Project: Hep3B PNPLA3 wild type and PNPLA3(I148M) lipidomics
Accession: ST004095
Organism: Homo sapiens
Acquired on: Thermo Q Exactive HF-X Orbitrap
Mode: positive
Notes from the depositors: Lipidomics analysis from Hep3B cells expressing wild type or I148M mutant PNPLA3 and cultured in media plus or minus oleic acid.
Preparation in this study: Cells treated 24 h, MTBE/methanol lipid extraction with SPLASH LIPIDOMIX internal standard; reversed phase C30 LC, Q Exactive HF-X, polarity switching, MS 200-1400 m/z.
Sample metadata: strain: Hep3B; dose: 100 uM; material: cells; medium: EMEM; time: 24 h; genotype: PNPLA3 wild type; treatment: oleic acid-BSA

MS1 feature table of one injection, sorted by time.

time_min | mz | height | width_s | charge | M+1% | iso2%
19.38 | 557.444 | 5.6e5 | 15 | - | - | -
19.39 | 1459.035 | 4.1e6 | 11 | 1 | 81 | -
19.39 | 873.694 | 3.5e6 | 5 | 1 | 67 | -
19.39 | 1771.475 | 2.0e6 | 5 | 1 | 83 | 103
19.39 | 545.456 | 2.0e6 | 12 | 1 | 35 | -
19.39 | 902.631 | 1.4e6 | 5 | - | - | -
19.39 | 1697.451 | 1.1e6 | 8 | - | - | -
19.39 | 1803.449 | 1.1e6 | 7 | - | - | -
19.39 | 837.606 | 6.5e5 | 9 | - | - | -
19.40 | 754.692 | 5.1e6 | 5 | 1 | 62 | -
19.40 | 1747.471 | 2.0e6 | 6 | 1 | 99 | -
19.40 | 214.411 | 1.9e6 | 13 | - | - | -
19.40 | 889.667 | 1.4e6 | 4 | - | - | -
19.40 | 1753.432 | 1.4e6 | 8 | - | - | -
19.40 | 1727.418 | 1.1e6 | 6 | - | - | -
19.40 | 595.471 | 1.1e6 | 5 | - | - | -
19.40 | 1683.446 | 9.8e5 | 5 | 1 | 138 | -
19.40 | 1709.461 | 9.3e5 | 5 | 1 | 114 | 104
19.40 | 701.582 | 8.6e5 | 5 | - | - | -
19.40 | 827.712 | 7.6e5 | 11 | - | - | -
19.40 | 1695.443 | 7.6e5 | 8 | - | - | -
19.40 | 853.728 | 6.8e5 | 7 | - | - | -
19.40 | 239.148 | 5.9e5 | 36 | - | - | -
19.42 | 976.794 | 7.9e6 | 5 | 1 | 71 | 25
19.42 | 576.506 | 4.3e6 | 7 | - | - | -
19.42 | 911.767 | 4.1e6 | 7 | 1 | 67 | -
19.42 | 1797.491 | 2.5e6 | 6 | 1 | 118 | 97
19.42 | 649.519 | 2.3e6 | 8 | 1 | 42 | -
19.42 | 1721.460 | 2.0e6 | 7 | 1 | 114 | 76
19.42 | 921.859 | 2.0e6 | 4 | - | - | -
19.42 | 904.746 | 1.8e6 | 7 | - | - | -
19.42 | 930.012 | 1.6e6 | 6 | - | - | -
19.42 | 561.487 | 1.2e6 | 10 | 1 | 53 | -
19.42 | 230.195 | 1.0e6 | 6 | - | - | -
19.42 | 504.040 | 9.9e5 | 48 | - | - | -
19.42 | 1000.900 | 8.9e5 | 22 | - | - | -
19.43 | 1823.508 | 3.7e6 | 4 | 1 | 128 | 91
19.43 | 274.274 | 3.5e6 | 240 | - | - | -
19.43 | 921.665 | 2.7e6 | 6 | - | - | -
19.43 | 962.814 | 2.6e6 | 6 | - | - | -
